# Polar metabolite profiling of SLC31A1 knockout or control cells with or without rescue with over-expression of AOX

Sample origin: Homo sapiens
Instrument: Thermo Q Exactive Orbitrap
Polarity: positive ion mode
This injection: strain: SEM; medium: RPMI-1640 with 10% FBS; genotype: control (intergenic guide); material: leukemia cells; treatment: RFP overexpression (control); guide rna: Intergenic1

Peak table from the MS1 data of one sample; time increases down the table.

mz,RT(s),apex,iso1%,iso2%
230.140,600,6.7e4,-,-
142.050,600,6.4e4,-,-
192.070,600,6.2e4,-,-
137.035,600,5.6e4,-,-
556.148,600,5.4e4,-,-
166.086,600,4.8e4,-,-
757.081,602,2.1e5,26,-
129.018,602,2.1e5,-,-
173.056,602,1.4e5,-,-
414.076,602,1.2e5,-,-
197.045,602,7.9e4,-,-
222.097,602,7.3e4,-,-
126.055,602,6.3e4,-,-
351.042,602,5.6e4,-,-
374.107,602,5.6e4,-,-
322.076,603,3.2e5,-,-
324.092,603,2.7e5,-,-
325.076,603,2.2e5,-,-
112.039,603,1.5e5,-,-
366.071,603,7.3e4,-,-
115.123,603,6.1e4,-,-
141.139,603,4.8e4,-,-
388.144,603,4.8e4,-,-
344.058,603,4.5e4,-,-
190.200,603,3.6e4,-,-
226.056,605,9.8e4,-,-
322.123,605,6.8e4,-,-
365.118,605,6.4e4,-,-
631.070,605,5.0e4,-,-
140.034,605,4.7e4,-,-
277.066,606,2.4e5,-,-
386.118,606,1.2e5,-,-
139.050,606,1.0e5,-,-
337.066,606,8.4e4,-,-
235.092,606,7.7e4,-,-
318.081,606,6.2e4,-,-
764.110,606,5.9e4,-,-
169.061,606,5.7e4,-,-
439.019,606,5.7e4,-,-
313.143,606,4.7e4,-,-
175.090,606,4.3e4,-,-
248.076,608,2.9e5,-,-
241.031,608,1.7e5,-,-
358.097,608,1.6e5,-,-
246.061,608,1.2e5,-,-
251.041,608,8.6e4,-,-
461.014,608,5.3e4,-,-
248.042,608,5.2e4,-,-
349.134,608,5.0e4,-,-
315.080,608,4.7e4,-,-
290.050,608,4.6e4,-,-
166.050,608,3.1e4,-,-
444.134,609,1.9e5,-,-
301.066,609,1.0e5,-,-
335.097,609,8.5e4,-,-
375.042,609,8.0e4,-,-
180.087,609,7.4e4,-,-
379.133,609,6.1e4,-,-
595.113,609,5.9e4,-,-
232.101,609,5.7e4,-,-
260.040,609,5.1e4,-,-
183.124,609,4.7e4,-,-
141.066,609,4.3e4,-,-
216.050,609,3.7e4,-,-
234.061,609,3.4e4,-,-
230.113,611,1.5e5,-,-
229.082,611,8.5e4,-,-
204.050,611,8.3e4,-,-
337.104,611,7.1e4,-,-
206.066,611,7.0e4,-,-
233.077,611,7.0e4,-,-
187.071,611,6.8e4,-,-
290.098,611,6.7e4,-,-
337.122,611,4.1e4,-,-
721.502,611,3.3e4,-,-
264.071,612,1.6e5,-,-
381.041,612,6.9e4,-,-
349.053,612,6.8e4,-,-
461.358,612,6.6e4,-,-
277.139,612,6.5e4,-,-
159.113,612,4.6e4,-,-
184.181,612,4.2e4,-,-
558.164,612,3.7e4,-,-
363.053,614,1.6e5,-,-
236.077,614,9.9e4,-,-
262.103,614,9.0e4,-,-
250.056,614,6.6e4,-,-
184.141,614,4.2e4,-,-
221.077,615,1.4e5,-,-
401.070,615,1.1e5,-,-
368.081,615,7.8e4,-,-
207.061,615,6.9e4,-,-
332.060,615,6.8e4,-,-
300.038,615,5.6e4,-,-
163.075,615,3.9e4,-,-
72.081,615,3.9e4,-,-
150.027,615,3.2e4,-,-
391.086,617,3.2e5,17,-
433.094,617,1.7e5,-,-
353.107,617,9.2e4,-,-
529.082,617,6.0e4,-,-
331.002,617,4.0e4,-,-
314.108,618,1.9e5,-,-
209.003,618,9.2e4,-,-
314.134,618,9.0e4,-,-
150.998,618,4.1e4,-,-
338.071,618,3.8e4,-,-
160.133,618,3.4e4,-,-
154.098,620,1.4e5,-,-
172.024,620,1.3e5,-,-
482.113,620,9.4e4,-,-
402.124,620,3.8e4,-,-
142.027,620,3.4e4,-,-
324.058,621,1.8e5,-,-
335.073,623,3.6e5,10,-
390.102,623,1.1e5,-,-
868.131,623,7.4e4,-,-
327.070,623,5.0e4,-,-
357.055,623,4.8e4,-,-
393.290,623,3.2e4,-,-
484.129,624,9.4e4,-,-
405.113,624,9.0e4,-,-
248.088,624,7.0e4,-,-
183.040,624,4.0e4,-,-
243.026,624,3.8e4,-,-
385.026,624,3.7e4,-,-
442.118,626,1.5e5,-,-
348.071,626,1.2e5,-,-
447.073,626,8.8e4,-,-
404.128,626,7.2e4,-,-
290.146,626,5.6e4,-,-
146.093,626,5.0e4,-,-
544.152,626,3.0e4,-,-
369.053,627,2.8e5,-,-
319.076,627,2.4e5,-,-
277.102,627,1.5e5,-,-
430.107,627,9.2e4,-,-
489.084,627,8.2e4,-,-
190.082,627,6.8e4,-,-
387.102,627,6.4e4,-,-
133.069,627,4.6e4,-,-
203.066,627,4.1e4,-,-
322.112,627,4.1e4,-,-
452.321,627,3.0e4,-,-
223.075,629,3.0e5,-,-
345.042,629,1.8e5,-,-
408.112,629,1.6e5,-,-
312.092,629,1.4e5,-,-
366.101,629,7.1e4,-,-
360.055,629,7.1e4,-,-
618.147,629,4.7e4,-,-
447.135,629,4.2e4,-,-
347.058,630,3.9e5,-,-
370.133,630,1.2e5,-,-
317.047,630,1.1e5,-,-
273.072,630,1.0e5,-,-
523.129,630,8.1e4,-,-
363.032,630,6.7e4,-,-
440.102,630,6.4e4,-,-
540.157,630,6.2e4,-,-
474.098,630,5.9e4,-,-
354.102,630,5.7e4,-,-
245.027,630,4.3e4,-,-
323.060,630,3.8e4,-,-
460.130,630,3.8e4,-,-
490.140,630,3.2e4,-,-
265.103,632,3.5e5,10,-
431.078,632,1.3e5,-,-
209.077,632,8.3e4,-,-
423.124,632,5.3e4,-,-
159.076,632,4.0e4,-,-
330.064,632,2.9e4,-,-
318.092,633,3.2e5,-,-
319.063,633,1.9e5,-,-
289.054,633,1.8e5,-,-
259.045,633,1.6e5,-,-
184.049,633,1.5e5,-,-
365.100,633,1.4e5,-,-
285.071,633,1.3e5,-,-
271.044,633,1.1e5,-,-
389.069,633,1.0e5,-,-
415.084,633,9.3e4,-,-
306.081,633,8.7e4,-,-
378.102,633,7.4e4,-,-
466.130,633,7.0e4,-,-
388.029,633,6.8e4,-,-
598.141,633,5.6e4,-,-
388.086,633,5.6e4,-,-
453.086,633,5.0e4,-,-
503.103,633,4.2e4,-,-
240.050,633,4.2e4,-,-
262.092,633,4.0e4,-,-
234.061,633,3.7e4,-,-
429.061,633,3.2e4,-,-
323.079,633,3.2e4,-,-
249.060,635,4.2e5,8,-
367.097,635,2.6e5,-,-
227.055,635,2.1e5,-,-
261.072,635,2.1e5,-,-
305.049,635,1.7e5,-,-
252.993,635,1.7e5,-,-
274.056,635,1.6e5,-,-
350.071,635,1.5e5,-,-
424.108,635,1.2e5,-,-
301.053,635,1.2e5,-,-
182.045,635,1.2e5,-,-
383.117,635,8.8e4,-,-
361.075,635,8.0e4,-,-
196.060,635,6.0e4,-,-
421.095,635,5.5e4,-,-
392.968,635,5.1e4,-,-
243.061,635,5.0e4,-,-
405.100,635,5.0e4,-,-
360.092,635,3.7e4,-,-
455.121,635,3.2e4,-,-
304.066,636,4.1e5,14,-
307.077,636,2.1e5,-,-
426.123,636,2.0e5,-,-
447.018,636,1.9e5,-,-
200.056,636,1.5e5,-,-
167.034,636,1.3e5,-,-
441.066,636,1.2e5,-,-
213.039,636,1.0e5,-,-
458.022,636,9.6e4,-,-
348.074,636,9.3e4,-,-
357.081,636,7.7e4,-,-
476.114,636,6.6e4,-,-
287.039,636,6.2e4,-,-
229.045,636,5.9e4,-,-
154.050,636,5.5e4,-,-
316.065,636,4.9e4,-,-
278.050,636,4.6e4,-,-
468.999,636,4.5e4,-,-
203.055,636,4.1e4,-,-
398.128,636,3.9e4,-,-
170.045,636,3.3e4,-,-
338.071,638,2.8e5,-,-
448.119,638,2.8e5,-,-
411.112,638,2.6e5,-,-
155.045,638,1.5e5,-,-
334.076,638,1.4e5,-,-
349.087,638,1.3e5,-,-
245.066,638,9.4e4,-,-
265.055,638,9.4e4,-,-
205.082,638,9.1e4,-,-
476.033,638,8.5e4,-,-
517.130,638,7.7e4,-,-
225.039,638,7.2e4,-,-
168.011,638,7.1e4,-,-
421.108,638,7.0e4,-,-
286.055,638,6.3e4,-,-
377.070,638,6.1e4,-,-
425.092,638,5.7e4,-,-
242.066,638,5.7e4,-,-
521.113,638,5.2e4,-,-
446.021,638,4.6e4,-,-
137.023,638,4.5e4,-,-
336.103,638,4.2e4,-,-
241.032,638,4.2e4,-,-
506.112,638,4.1e4,-,-
276.071,640,3.2e5,12,-
275.040,640,2.9e5,-,-
219.050,640,2.5e5,-,-
261.060,640,2.0e5,-,-
273.037,640,1.7e5,-,-
282.082,640,9.9e4,-,-
396.112,640,8.3e4,-,-
139.039,640,6.9e4,-,-
348.091,640,6.5e4,-,-
185.045,640,6.0e4,-,-
389.081,640,5.9e4,-,-
258.080,640,5.8e4,-,-
300.092,640,5.8e4,-,-
173.044,640,5.3e4,-,-
171.029,640,4.2e4,-,-
164.128,640,4.0e4,-,-
146.045,640,3.5e4,-,-
175.071,641,2.2e5,-,-
258.061,641,1.7e5,-,-
279.071,641,1.5e5,-,-
438.135,641,1.4e5,-,-
277.055,641,1.3e5,-,-
313.066,641,1.3e5,-,-
373.075,641,1.2e5,-,-
201.040,641,1.1e5,-,-
365.105,641,1.1e5,-,-
231.050,641,1.1e5,-,-
465.145,641,9.3e4,-,-
246.985,641,9.2e4,-,-
259.056,641,8.6e4,-,-
376.134,641,6.3e4,-,-
216.087,641,5.8e4,-,-
228.050,641,5.8e4,-,-
431.092,641,5.6e4,-,-
153.066,641,5.4e4,-,-
486.125,641,4.7e4,-,-
195.029,641,4.7e4,-,-
205.191,641,4.0e4,-,-
384.112,641,3.5e4,-,-
335.058,643,4.0e5,12,-
330.102,643,3.4e5,-,-
387.064,643,3.2e5,15,-
128.034,643,3.0e5,-,-
529.986,643,1.8e5,-,-
447.074,643,8.2e4,-,-
215.066,643,7.2e4,-,-
345.081,643,6.7e4,-,-
464.101,643,6.4e4,-,-
309.092,643,5.9e4,-,-
321.081,643,4.9e4,-,-
446.103,643,3.9e4,-,-
209.045,643,3.8e4,-,-
137.065,643,3.8e4,-,-
184.181,643,3.6e4,-,-
241.082,643,3.1e4,-,-
141.018,644,2.4e5,-,-
295.065,644,2.3e5,-,-
363.092,644,1.9e5,-,-
589.043,644,1.8e5,-,-
737.991,644,1.5e5,36,-
331.076,644,1.4e5,-,-
317.060,644,1.1e5,-,-
589.008,644,7.0e4,-,-
449.122,644,5.4e4,-,-
279.090,644,4.9e4,-,-
403.038,644,4.5e4,-,-
180.050,644,4.2e4,-,-
135.055,644,3.9e4,-,-
387.034,644,3.5e4,-,-
339.102,646,2.8e5,-,-
570.997,646,2.5e5,30,-
155.034,646,8.6e4,-,-
525.029,646,5.5e4,-,-
358.134,646,4.5e4,-,-
177.066,646,3.5e4,-,-
567.060,647,9.6e4,-,-
912.001,647,9.6e4,-,-
84.064,647,4.8e4,-,-
627.945,647,3.9e4,-,-
382.077,649,3.9e5,13,-
529.972,649,2.6e5,25,20
97.028,649,2.0e5,-,-
809.006,649,1.1e5,-,-
97.027,649,1.1e5,-,-
480.134,649,4.9e4,-,-
391.044,649,4.3e4,-,-
152.071,649,4.2e4,-,-
217.107,649,3.5e4,-,-
233.077,649,3.5e4,-,-
463.107,650,1.0e5,-,-
769.078,650,6.6e4,-,-
141.066,650,5.4e4,-,-
227.066,650,5.0e4,-,-
826.034,650,4.0e4,-,-
286.076,650,3.9e4,-,-
335.072,652,1.6e5,-,-
155.082,652,1.1e5,-,-
448.972,652,6.2e4,-,-
407.128,652,5.3e4,-,-
463.071,653,2.3e5,17,-
381.082,653,1.1e5,-,-
480.098,653,1.0e5,-,-
485.053,653,7.7e4,-,-
468.004,653,5.1e4,-,-
442.964,653,4.6e4,-,-
291.032,653,3.5e4,-,-
207.061,653,3.5e4,-,-
160.133,653,3.2e4,-,-
260.197,653,3.1e4,-,-
359.069,655,1.8e5,-,-
280.066,655,1.4e5,-,-
164.055,655,1.4e5,-,-
292.066,655,6.8e4,-,-
362.082,655,4.9e4,-,-
382.107,655,4.4e4,-,-
475.083,655,2.9e4,-,-
363.066,656,1.5e5,-,-
177.051,656,9.5e4,-,-
134.045,656,8.1e4,-,-
198.149,656,3.1e4,-,-
152.057,658,1.2e5,-,-
308.097,658,1.2e5,-,-
247.056,658,1.1e5,-,-
386.047,658,4.6e4,-,-
268.967,658,3.7e4,-,-
130.086,658,2.9e4,-,-
303.047,659,1.3e5,-,-
333.043,659,1.3e5,-,-
370.096,659,1.0e5,-,-
319.113,659,8.0e4,-,-
334.088,659,5.0e4,-,-
462.088,659,3.5e4,-,-
452.321,659,3.5e4,-,-
214.180,659,2.6e4,-,-
475.068,661,2.1e5,18,-
524.124,661,1.8e5,27,-
435.075,661,9.7e4,-,-
375.113,661,9.5e4,-,-
489.086,661,4.3e4,-,-
329.048,661,4.3e4,-,-
